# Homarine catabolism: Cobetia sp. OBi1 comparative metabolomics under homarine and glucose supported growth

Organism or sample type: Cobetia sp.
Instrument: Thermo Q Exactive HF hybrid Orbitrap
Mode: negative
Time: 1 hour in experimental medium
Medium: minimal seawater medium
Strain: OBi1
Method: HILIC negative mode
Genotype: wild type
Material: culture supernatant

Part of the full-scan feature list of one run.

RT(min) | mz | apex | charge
1.04 | 132.056 | 1.6e6 | -
1.04 | 92.024 | 1.3e6 | -
1.04 | 145.051 | 1.2e6 | -
1.04 | 120.056 | 9.7e5 | -
1.04 | 121.051 | 9.6e5 | -
1.04 | 105.045 | 8.5e5 | -
1.04 | 133.051 | 8.3e5 | -
1.04 | 130.040 | 8.0e5 | -
1.04 | 136.051 | 7.9e5 | -
1.04 | 163.062 | 7.5e5 | -
1.04 | 81.045 | 7.4e5 | -
1.04 | 131.036 | 6.7e5 | -
1.04 | 148.051 | 6.6e5 | -
1.04 | 123.056 | 6.6e5 | -
1.04 | 68.013 | 6.5e5 | -
1.04 | 111.055 | 6.4e5 | -
1.04 | 118.040 | 6.4e5 | -
1.04 | 110.035 | 5.9e5 | -
1.04 | 147.067 | 5.7e5 | -
1.04 | 186.078 | 5.7e5 | -
1.04 | 134.035 | 5.5e5 | -
1.04 | 150.067 | 5.3e5 | -
1.04 | 82.029 | 5.3e5 | -
1.04 | 124.051 | 4.9e5 | -
1.11 | 96.976 | 5.6e5 | -
1.25 | 248.974 | 1.3e7 | -
1.25 | 172.958 | 1.0e6 | -
1.25 | 95.979 | 8.0e5 | -
1.28 | 106.040 | 5.9e6 | -
1.28 | 83.024 | 1.6e6 | -
1.28 | 107.035 | 1.0e6 | -
1.28 | 65.013 | 6.1e5 | -
1.31 | 61.987 | 4.4e6 | -
1.34 | 65.013 | 8.5e5 | -
1.34 | 82.040 | 7.3e5 | -
1.36 | 106.040 | 4.4e6 | 1
1.36 | 107.035 | 8.3e5 | -
1.36 | 109.040 | 7.8e5 | 1
1.36 | 91.029 | 6.9e5 | 1
1.36 | 132.056 | 5.5e5 | -
1.36 | 92.024 | 5.4e5 | -
1.47 | 326.087 | 9.7e5 | 1
1.50 | 274.999 | 1.8e6 | 1
1.55 | 253.087 | 2.7e6 | 1
1.56 | 258.008 | 6.2e5 | -
1.58 | 157.123 | 3.4e6 | 1
1.58 | 298.055 | 1.9e6 | 1
1.59 | 227.038 | 5.5e6 | 1
1.59 | 76.969 | 2.0e6 | -
1.59 | 221.082 | 1.2e6 | -
1.61 | 61.987 | 4.7e6 | -
1.61 | 143.107 | 2.8e6 | 1
1.61 | 211.281 | 7.6e5 | -
1.61 | 137.940 | 7.3e5 | -
1.61 | 212.017 | 6.4e5 | -
1.61 | 194.082 | 5.4e5 | -
1.61 | 267.067 | 5.2e5 | -
1.62 | 141.000 | 1.7e6 | -
1.62 | 61.996 | 9.7e5 | -
1.62 | 148.112 | 6.2e5 | -
1.62 | 259.007 | 5.3e5 | -
1.62 | 233.028 | 5.0e5 | -
1.64 | 212.075 | 7.0e8 | 1
1.64 | 213.023 | 1.8e6 | -
1.64 | 95.979 | 9.8e5 | -
1.64 | 253.051 | 6.9e5 | -
1.65 | 210.041 | 8.8e6 | 1
1.67 | 121.029 | 5.3e5 | -
1.69 | 241.018 | 1.5e6 | -
1.69 | 212.873 | 7.1e5 | -
1.69 | 325.185 | 6.3e5 | -
1.70 | 215.002 | 2.0e6 | -
1.70 | 228.070 | 1.9e6 | -
1.72 | 107.035 | 1.3e6 | -
1.72 | 207.082 | 7.9e5 | -
1.72 | 132.056 | 7.7e5 | -
1.72 | 185.118 | 7.3e5 | -
1.73 | 106.040 | 5.2e6 | 1
1.73 | 129.091 | 2.3e6 | 1
1.75 | 61.987 | 4.7e6 | -
1.75 | 181.991 | 4.5e6 | 1
1.75 | 91.029 | 7.6e5 | -
1.75 | 82.040 | 6.5e5 | -
1.75 | 225.056 | 4.9e5 | -
1.76 | 62.996 | 7.7e6 | -
1.76 | 145.086 | 9.2e5 | -
1.78 | 173.118 | 2.2e6 | 1
1.78 | 171.102 | 1.9e6 | 1
1.78 | 232.968 | 5.8e5 | -
1.79 | 207.012 | 1.7e6 | 1
1.79 | 227.002 | 4.7e5 | -
1.84 | 188.035 | 6.6e5 | -
1.84 | 243.034 | 5.0e5 | -
1.85 | 109.040 | 5.9e5 | -
1.87 | 182.155 | 3.6e6 | 1
1.90 | 199.007 | 1.2e8 | 1
1.90 | 61.995 | 9.8e6 | -
1.90 | 165.055 | 8.8e6 | 1
1.90 | 215.002 | 1.5e6 | -
1.90 | 193.050 | 1.3e6 | 1
1.90 | 166.014 | 7.6e5 | -
1.90 | 457.076 | 5.7e5 | -
1.91 | 137.024 | 6.0e5 | -
1.91 | 220.976 | 5.9e5 | -
1.91 | 237.078 | 4.9e5 | -
1.93 | 115.076 | 1.5e7 | 1
1.93 | 183.102 | 1.2e6 | 1
1.93 | 180.033 | 6.7e5 | -
1.93 | 93.034 | 6.2e5 | -
1.95 | 117.091 | 7.1e5 | -
1.96 | 106.040 | 8.1e6 | 1
1.96 | 255.234 | 2.7e6 | -
1.96 | 159.102 | 2.0e6 | 1
1.96 | 107.035 | 1.5e6 | -
1.96 | 91.029 | 9.2e5 | -
1.96 | 132.056 | 9.2e5 | -
1.96 | 82.040 | 8.8e5 | -
1.96 | 145.051 | 5.4e5 | -
1.96 | 120.056 | 5.1e5 | -
1.96 | 65.013 | 5.0e5 | -
1.96 | 121.051 | 4.7e5 | -
1.96 | 92.024 | 4.7e5 | -
1.96 | 105.045 | 4.7e5 | -
1.98 | 138.019 | 3.8e6 | -
1.98 | 171.012 | 7.6e5 | -
1.99 | 211.007 | 8.0e5 | -
2.01 | 131.071 | 1.3e6 | 1
2.01 | 148.070 | 8.7e5 | 1
2.01 | 149.076 | 6.6e5 | 1
2.01 | 226.011 | 5.5e5 | -
2.02 | 184.991 | 3.3e7 | 1
2.04 | 157.086 | 7.3e5 | 1
2.05 | 135.044 | 9.4e5 | 1
2.07 | 213.023 | 5.0e5 | -
2.08 | 149.024 | 5.2e5 | -
2.13 | 169.087 | 5.8e5 | -
2.14 | 121.029 | 1.7e6 | -
2.14 | 185.082 | 5.0e5 | -
2.17 | 138.019 | 6.0e6 | 1
2.17 | 94.029 | 2.1e6 | 1
2.17 | 137.076 | 4.7e5 | -
2.19 | 101.060 | 5.0e6 | 1
2.19 | 171.066 | 1.3e6 | 1
2.19 | 237.125 | 5.7e5 | -
2.20 | 106.040 | 6.3e6 | 1
2.20 | 91.021 | 3.0e6 | 1
2.20 | 145.086 | 2.7e6 | -
2.20 | 107.035 | 1.2e6 | -
2.20 | 143.071 | 1.0e6 | 1
2.20 | 167.087 | 9.0e5 | -
2.20 | 136.070 | 8.8e5 | -
2.20 | 132.056 | 8.4e5 | 1
2.20 | 91.029 | 7.7e5 | -
2.20 | 200.129 | 6.2e5 | -
2.22 | 156.996 | 2.6e7 | 1
2.22 | 121.029 | 5.1e6 | 1
2.22 | 137.076 | 3.3e6 | 1
2.22 | 117.055 | 2.4e6 | -
2.22 | 172.040 | 2.3e6 | 1
2.22 | 159.102 | 1.6e6 | -
2.22 | 129.055 | 1.2e6 | -
2.22 | 187.097 | 7.3e5 | -
2.22 | 312.172 | 4.8e5 | 1
2.22 | 87.044 | 4.6e5 | -
2.23 | 186.113 | 2.2e6 | -
2.23 | 188.035 | 7.7e5 | -
2.23 | 228.034 | 5.0e5 | -
2.26 | 166.054 | 1.4e6 | -
2.28 | 237.092 | 9.7e6 | -
2.28 | 87.044 | 4.8e5 | -
2.31 | 131.071 | 1.0e6 | 1
2.31 | 116.928 | 7.3e5 | -
2.32 | 61.987 | 4.5e6 | -
2.34 | 172.958 | 1.4e6 | -
2.34 | 238.095 | 8.5e5 | -
2.35 | 411.058 | 5.5e5 | 1
2.37 | 116.928 | 6.6e5 | -
2.37 | 154.947 | 5.2e5 | -
2.46 | 106.040 | 5.1e6 | -
2.46 | 83.024 | 1.7e6 | -
2.46 | 107.035 | 1.2e6 | -
2.46 | 109.040 | 1.0e6 | -
2.46 | 132.056 | 6.7e5 | -
2.46 | 145.051 | 4.9e5 | -
2.52 | 61.987 | 4.0e6 | -
2.52 | 114.935 | 5.1e5 | -
2.55 | 75.008 | 3.5e6 | 1
2.57 | 139.965 | 3.3e6 | 1
2.60 | 65.013 | 6.0e5 | -
2.60 | 92.024 | 4.9e5 | -
2.62 | 144.045 | 7.8e5 | -
2.66 | 135.944 | 1.0e6 | -
2.66 | 96.976 | 7.3e5 | -
2.71 | 120.056 | 4.7e5 | -
2.72 | 106.040 | 8.1e6 | 1
2.72 | 83.024 | 1.8e6 | -
2.72 | 107.035 | 1.5e6 | -
2.72 | 109.040 | 1.2e6 | -
2.72 | 91.029 | 1.1e6 | -
2.72 | 82.040 | 1.0e6 | -
